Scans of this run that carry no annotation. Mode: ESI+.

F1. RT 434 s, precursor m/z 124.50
peak|m/e|RA
1|122.061|65
2|121.028|90
3|119.089|139
4|118.085|999
5|117.072|85
6|114.092|66
7|114.063|74
8|107.076|72
9|101.062|65
10|77.037|84
11|73.063|112
12|72.079|150
13|70.063|125
14|65.037|157
15|61.035|111
16|59.071|150
17|59.048|320
18|58.065|451

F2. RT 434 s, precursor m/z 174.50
peak|m/e|RA
1|170.095|23
2|163.045|48
3|162.110|39
4|151.099|28
5|149.025|84
6|146.061|27
7|139.069|95
8|138.067|999
9|135.043|34
10|133.067|29
11|123.044|83
12|122.073|21
13|110.072|181
14|109.043|28
15|83.061|72
16|69.045|63
17|56.050|22
18|55.054|27

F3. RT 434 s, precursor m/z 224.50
peak|m/e|RA
1|220.182|408
2|219.179|203
3|205.160|777
4|189.077|220
5|188.071|999
6|187.100|506
7|165.058|232
8|159.069|220
9|158.029|198
10|149.024|800
11|146.061|532
12|145.102|217
13|144.084|290
14|143.075|184
15|130.063|279
16|118.066|221
17|93.073|203
18|85.029|696

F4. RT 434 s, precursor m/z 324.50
peak|m/e|RA
1|321.134|125
2|320.190|111
3|319.193|269
4|318.189|969
5|315.132|454
6|314.129|999
7|311.160|165
8|305.153|236
9|305.101|154
10|301.134|234
11|283.072|178
12|273.116|219
13|241.105|161
14|231.057|296
15|177.109|207
16|157.087|153
17|133.084|481
18|89.059|216

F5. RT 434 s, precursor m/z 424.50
peak|m/e|RA
1|419.262|34
2|413.232|34
3|412.230|107
4|411.223|410
5|410.188|294
6|409.184|999
7|406.062|152
8|404.192|30
9|401.255|28
10|386.078|30
11|385.082|51
12|384.080|166
13|227.048|82
14|201.042|36
15|199.054|28
16|167.029|36
17|133.085|35
18|126.014|31

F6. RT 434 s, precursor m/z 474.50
peak|m/e|RA
1|469.206|354
2|467.238|275
3|464.291|357
4|463.286|999
5|463.155|270
6|462.264|231
7|453.238|277
8|451.186|266
9|447.120|224
10|445.272|529
11|445.124|437
12|429.090|320
13|422.036|415
14|342.021|268
15|341.019|684
16|305.151|225
17|221.086|321
18|147.066|221

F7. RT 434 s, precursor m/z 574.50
peak|m/e|RA
1|557.053|239
2|556.056|335
3|555.054|748
4|398.041|227
5|397.049|354
6|396.044|999
7|390.010|202
8|374.035|211
9|368.050|187
10|325.064|180
11|324.059|692
12|293.038|113
13|277.036|323
14|241.040|161
15|167.027|485
16|156.023|168
17|140.016|136
18|139.032|138

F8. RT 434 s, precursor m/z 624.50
peak|m/e|RA
1|622.291|579
2|617.365|417
3|616.367|999
4|614.984|302
5|614.259|172
6|613.250|516
7|612.177|260
8|611.180|351
9|610.178|386
10|609.310|290
11|608.309|910
12|457.983|160
13|455.978|573
14|453.205|226
15|429.230|243
16|415.253|635
17|355.070|273
18|133.083|156

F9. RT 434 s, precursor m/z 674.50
peak|m/e|RA
1|672.339|699
2|671.326|222
3|670.334|793
4|668.356|177
5|659.287|202
6|657.356|325
7|656.363|907
8|655.347|282
9|655.260|131
10|654.933|145
11|654.339|999
12|652.948|350
13|652.333|189
14|651.319|142
15|636.976|184
16|621.000|156
17|616.389|131
18|429.090|139

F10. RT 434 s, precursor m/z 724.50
peak|m/e|RA
1|721.379|809
2|719.314|517
3|716.400|957
4|712.458|536
5|712.317|532
6|711.378|535
7|711.265|796
8|710.906|602
9|710.405|955
10|709.436|999
11|706.315|510
12|703.279|486
13|701.310|931
14|701.241|486
15|653.935|513
16|652.936|983
17|642.394|763
18|621.002|519

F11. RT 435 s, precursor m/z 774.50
peak|m/e|RA
1|770.407|92
2|769.417|127
3|768.428|395
4|767.430|779
5|766.399|472
6|765.409|999
7|760.311|76
8|760.201|79
9|758.225|101
10|757.437|71
11|754.400|91
12|753.395|141
13|752.422|78
14|751.432|191
15|750.427|262
16|726.869|74
17|652.948|80
18|636.975|114

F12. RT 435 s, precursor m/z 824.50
peak|m/e|RA
1|818.341|498
2|811.380|999
3|809.417|373
4|808.357|373
5|806.719|619
6|805.422|469
7|802.769|432
8|793.855|429
9|727.438|710
10|696.923|435
11|694.948|402
12|687.911|343
13|653.928|421
14|652.938|419
15|636.988|637
16|620.984|624
17|592.994|427
18|455.975|398

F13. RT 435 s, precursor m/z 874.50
peak|m/e|RA
1|868.410|777
2|866.453|523
3|864.899|409
4|863.475|332
5|862.481|348
6|861.487|899
7|860.482|999
8|858.414|409
9|856.439|315
10|854.514|582
11|853.509|346
12|852.481|503
13|852.287|532
14|850.492|408
15|652.952|538
16|593.027|445
17|466.024|325
18|450.054|550

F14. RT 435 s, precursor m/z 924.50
peak|m/e|RA
1|921.537|206
2|921.069|221
3|920.406|150
4|919.495|142
5|918.728|271
6|918.046|142
7|917.521|184
8|910.245|171
9|908.469|142
10|907.468|235
11|906.480|363
12|905.475|999
13|905.303|150
14|712.896|151
15|652.928|156
16|593.010|155
17|487.999|192
18|455.980|141

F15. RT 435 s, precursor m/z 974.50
peak|m/e|RA
1|972.421|999
2|967.939|267
3|967.359|267
4|965.492|539
5|965.432|320
6|964.478|320
7|963.752|267
8|963.510|350
9|961.911|267
10|960.911|426
11|955.047|425
12|952.671|294
13|952.186|478
14|951.634|292
15|951.578|481
16|652.960|439
17|592.989|335
18|488.021|266

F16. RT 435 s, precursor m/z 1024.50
peak|m/e|RA
1|1022.505|621
2|1021.471|586
3|1018.534|544
4|1018.417|469
5|1018.127|779
6|1017.534|852
7|1012.165|618
8|1010.538|736
9|1009.506|698
10|1008.935|925
11|1007.569|853
12|1006.107|462
13|1004.411|734
14|1002.419|999
15|1001.574|538
16|636.987|491
17|614.992|576
18|577.030|763

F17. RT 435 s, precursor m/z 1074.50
peak|m/e|RA
1|1072.620|358
2|1072.469|788
3|1065.117|429
4|1064.011|719
5|1063.260|999
6|1061.659|713
7|1061.495|929
8|1061.106|713
9|1056.433|427
10|1055.497|430
11|1054.474|355
12|1052.952|355
13|1052.370|426
14|1048.722|496
15|1012.616|348
16|786.792|491
17|636.979|416
18|487.989|338

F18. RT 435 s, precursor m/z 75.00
peak|m/e|RA
1|72.080|39
2|69.044|68
3|67.054|33
4|65.040|20
5|61.032|143
6|60.079|71
7|60.044|75
8|59.049|999
9|58.034|24
10|56.052|30
11|55.053|34
12|53.038|52
13|53.001|96

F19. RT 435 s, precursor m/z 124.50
peak|m/e|RA
1|120.079|71
2|119.090|91
3|118.087|999
4|117.067|82
5|116.068|106
6|115.062|76
7|101.063|71
8|93.062|80
9|83.047|89
10|79.054|74
11|77.038|88
12|73.063|132
13|70.064|148
14|65.038|245
15|61.033|69
16|59.071|195
17|59.048|243
18|58.065|707

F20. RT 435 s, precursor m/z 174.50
peak|m/e|RA
1|164.041|29
2|163.046|63
3|162.111|53
4|151.098|38
5|149.024|65
6|139.069|159
7|138.066|999
8|135.042|39
9|130.072|28
10|123.042|101
11|122.073|30
12|120.081|33
13|111.062|30
14|110.071|145
15|109.038|32
16|91.053|34
17|83.058|85
18|69.043|55

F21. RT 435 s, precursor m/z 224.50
peak|m/e|RA
1|220.181|227
2|205.157|754
3|195.085|243
4|189.070|202
5|188.070|702
6|187.095|411
7|165.056|308
8|161.095|166
9|159.066|410
10|149.022|808
11|146.060|586
12|145.099|238
13|144.080|219
14|130.061|259
15|129.070|267
16|118.064|330
17|85.029|999
18|59.060|198

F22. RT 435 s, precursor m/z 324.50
peak|m/e|RA
1|321.127|221
2|319.197|262
3|318.190|999
4|318.118|161
5|317.210|213
6|317.117|134
7|315.132|444
8|314.129|936
9|303.101|140
10|301.140|248
11|283.175|177
12|273.126|223
13|231.055|202
14|199.166|142
15|177.112|173
16|157.086|161
17|133.085|434
18|89.060|246

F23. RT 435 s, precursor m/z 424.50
peak|m/e|RA
1|412.228|77
2|411.214|319
3|410.189|286
4|409.184|999
5|406.064|77
6|404.198|21
7|386.081|18
8|385.084|23
9|384.081|92
10|227.049|52
11|201.046|19
12|199.057|19
13|184.043|17
14|167.027|23
15|156.022|16
16|133.087|22
17|126.013|20
18|125.004|29

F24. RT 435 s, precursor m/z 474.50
peak|m/e|RA
1|469.203|508
2|467.243|176
3|466.025|241
4|464.292|237
5|463.294|999
6|463.163|213
7|462.293|201
8|451.177|188
9|446.120|190
10|445.268|416
11|445.119|446
12|429.085|312
13|422.034|647
14|407.069|177
15|369.116|185
16|341.019|407
17|305.150|168
18|221.083|169

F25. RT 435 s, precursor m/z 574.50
peak|m/e|RA
1|557.049|224
2|556.057|283
3|555.053|777
4|398.042|216
5|397.048|284
6|396.043|999
7|390.011|171
8|374.037|223
9|368.049|167
10|352.053|114
11|325.063|131
12|324.060|657
13|277.034|273
14|241.040|163
15|167.028|449
16|156.024|187
17|140.018|140
18|139.033|122

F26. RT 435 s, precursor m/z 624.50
peak|m/e|RA
1|622.292|624
2|617.376|410
3|616.370|781
4|615.266|155
5|614.990|357
6|614.342|178
7|613.258|324
8|612.180|191
9|611.182|387
10|610.322|160
11|610.183|447
12|609.315|323
13|608.312|999
14|455.982|504
15|453.209|152
16|429.234|180
17|415.254|447
18|355.074|259

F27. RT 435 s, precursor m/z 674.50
peak|m/e|RA
1|672.332|647
2|671.316|277
3|670.374|179
4|670.314|427
5|661.297|158
6|659.275|252
7|658.329|189
8|657.363|275
9|657.298|237
10|656.359|933
11|655.331|569
12|654.337|999
13|653.350|219
14|652.948|372
15|652.330|728
16|620.995|161
17|616.376|164
18|459.282|192

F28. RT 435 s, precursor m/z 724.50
peak|m/e|RA
1|722.381|597
2|721.354|489
3|720.893|433
4|717.262|452
5|715.454|627
6|715.254|450
7|712.400|824
8|710.904|860
9|710.418|556
10|710.255|427
11|709.425|803
12|705.342|570
13|704.304|460
14|703.290|999
15|702.329|603
16|700.410|742
17|653.950|500
18|652.942|480

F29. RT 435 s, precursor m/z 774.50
peak|m/e|RA
1|771.377|126
2|770.425|131
3|769.413|128
4|768.438|378
5|767.428|999
6|766.416|417
7|765.401|945
8|764.425|117
9|763.333|130
10|760.220|130
11|759.284|117
12|758.224|220
13|754.388|175
14|753.396|243
15|750.434|161
16|743.435|147
17|728.443|128
18|727.436|234

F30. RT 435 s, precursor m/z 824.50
peak|m/e|RA
1|820.399|466
2|819.550|999
3|819.352|703
4|814.344|633
5|812.359|632
6|810.858|530
7|809.360|699
8|808.440|731
9|805.902|595
10|805.392|729
11|804.320|599
12|792.400|655
13|726.835|502
14|710.914|620
15|652.930|869
16|636.965|474
17|551.495|577
18|112.894|472

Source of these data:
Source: Homo sapiens
Instrument: TripleTOF 5600+
Study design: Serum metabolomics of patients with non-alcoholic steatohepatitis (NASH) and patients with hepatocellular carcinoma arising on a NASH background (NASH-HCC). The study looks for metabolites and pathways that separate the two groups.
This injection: clinical group: NASH with hepatocellular carcinoma; material: serum; method: SWATH positive mode
Study: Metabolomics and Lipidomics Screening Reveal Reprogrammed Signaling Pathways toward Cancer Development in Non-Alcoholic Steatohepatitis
